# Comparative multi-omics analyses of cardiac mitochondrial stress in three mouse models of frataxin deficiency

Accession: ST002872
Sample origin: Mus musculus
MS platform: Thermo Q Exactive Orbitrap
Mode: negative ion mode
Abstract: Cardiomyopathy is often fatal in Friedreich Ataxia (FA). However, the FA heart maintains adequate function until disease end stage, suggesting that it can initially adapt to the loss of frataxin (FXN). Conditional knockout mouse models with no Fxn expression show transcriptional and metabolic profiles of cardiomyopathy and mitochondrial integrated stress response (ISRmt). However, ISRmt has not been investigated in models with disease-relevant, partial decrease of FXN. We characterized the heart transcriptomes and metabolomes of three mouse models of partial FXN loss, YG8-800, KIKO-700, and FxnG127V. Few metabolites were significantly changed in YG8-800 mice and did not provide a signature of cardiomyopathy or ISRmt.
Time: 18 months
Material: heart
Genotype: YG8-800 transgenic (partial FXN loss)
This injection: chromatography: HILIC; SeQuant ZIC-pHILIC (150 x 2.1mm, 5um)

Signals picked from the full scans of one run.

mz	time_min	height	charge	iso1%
336.878	14.63	2.5e4	-	-
324.964	14.63	2.3e4	-	-
218.905	14.63	2.2e4	-	-
232.010	14.66	1.0e5	-	-
200.945	14.66	6.7e4	-	-
175.937	14.66	6.5e4	-	-
114.936	14.66	6.2e4	-	-
330.892	14.66	5.9e4	-	-
238.901	14.66	5.2e4	-	-
253.914	14.66	4.4e4	-	-
298.024	14.68	8.3e4	-	-
272.922	14.68	6.9e4	-	-
271.925	14.68	5.7e4	-	-
604.070	14.68	4.9e4	-	-
349.902	14.68	3.5e4	-	-
160.025	14.68	3.2e4	-	-
350.900	14.68	2.5e4	-	-
190.967	14.68	2.1e4	-	-
182.013	14.70	3.3e4	-	-
344.029	14.70	2.2e4	-	-
167.504	14.70	2.1e4	-	-
336.016	14.72	2.2e5	1	7
273.883	14.72	3.8e4	-	-
150.001	14.72	3.3e4	-	-
357.998	14.72	3.1e4	-	-
149.061	14.72	2.6e4	-	-
226.996	14.72	2.6e4	-	-
272.883	14.75	1.6e5	-	-
116.983	14.75	9.8e4	-	-
354.061	14.75	7.0e4	-	-
230.997	14.75	4.7e4	-	-
192.911	14.75	4.0e4	-	-
196.903	14.75	2.9e4	-	-
350.861	14.75	2.1e4	-	-
246.062	14.77	6.0e4	-	-
388.065	14.77	4.2e4	-	-
252.924	14.79	1.6e5	-	-
200.986	14.79	8.8e4	-	-
234.914	14.79	6.9e4	-	-
330.902	14.79	4.6e4	-	-
312.891	14.79	4.1e4	-	-
176.936	14.81	5.6e4	-	-
235.954	14.81	2.3e4	-	-
304.188	14.84	1.8e5	1	13
325.071	14.84	8.3e4	-	-
380.544	14.84	3.0e4	-	-
272.894	14.84	2.1e4	-	-
260.976	14.86	1.2e5	-	-
230.151	14.88	6.9e4	-	-
342.143	14.88	2.2e4	-	-
386.191	14.88	2.1e4	-	-
364.960	14.90	2.5e4	-	-
482.961	14.92	8.9e4	-	-
114.936	14.92	6.6e4	-	-
254.982	14.92	2.6e4	-	-
402.995	14.92	2.1e4	-	-
271.105	14.95	3.3e4	-	-
191.010	14.97	2.5e5	-	-
191.034	14.97	5.9e4	-	-
191.092	14.97	5.9e4	-	-
191.007	14.99	1.0e5	-	-
430.937	14.99	2.9e4	-	-
163.015	14.99	2.3e4	-	-
332.961	15.01	7.3e4	-	-
119.031	15.01	2.7e4	-	-
310.979	15.03	1.3e5	-	-
295.005	15.03	9.9e4	-	-
310.965	15.03	6.0e4	-	-
312.955	15.03	4.4e4	-	-
427.010	15.03	2.9e4	-	-
213.002	15.06	1.8e5	1	7
293.997	15.06	1.5e5	-	-
405.028	15.06	9.8e4	-	-
371.974	15.06	8.7e4	-	-
217.016	15.06	4.8e4	-	-
450.948	15.06	3.9e4	-	-
184.955	15.06	3.3e4	-	-
232.988	15.06	3.2e4	-	-
168.999	15.06	2.7e4	-	-
293.176	15.06	2.2e4	-	-
250.986	15.06	2.2e4	-	-
354.942	15.06	2.1e4	-	-
191.031	15.08	1.2e5	-	-
273.010	15.08	9.9e4	-	-
191.088	15.08	9.8e4	-	-
334.936	15.08	2.1e4	-	-
85.029	15.10	1.9e5	-	-
273.023	15.10	6.1e4	-	-
290.945	15.10	3.1e4	-	-
152.046	15.10	3.1e4	-	-
191.038	15.10	2.6e4	-	-
208.054	15.10	2.4e4	-	-
190.949	15.12	1.0e5	-	-
148.040	15.12	2.6e4	-	-
189.040	15.12	2.6e4	-	-
169.051	15.12	2.6e4	-	-
187.025	15.12	2.4e4	-	-
159.103	15.14	2.6e4	-	-
125.044	15.17	3.0e4	-	-
458.948	15.17	2.3e4	-	-
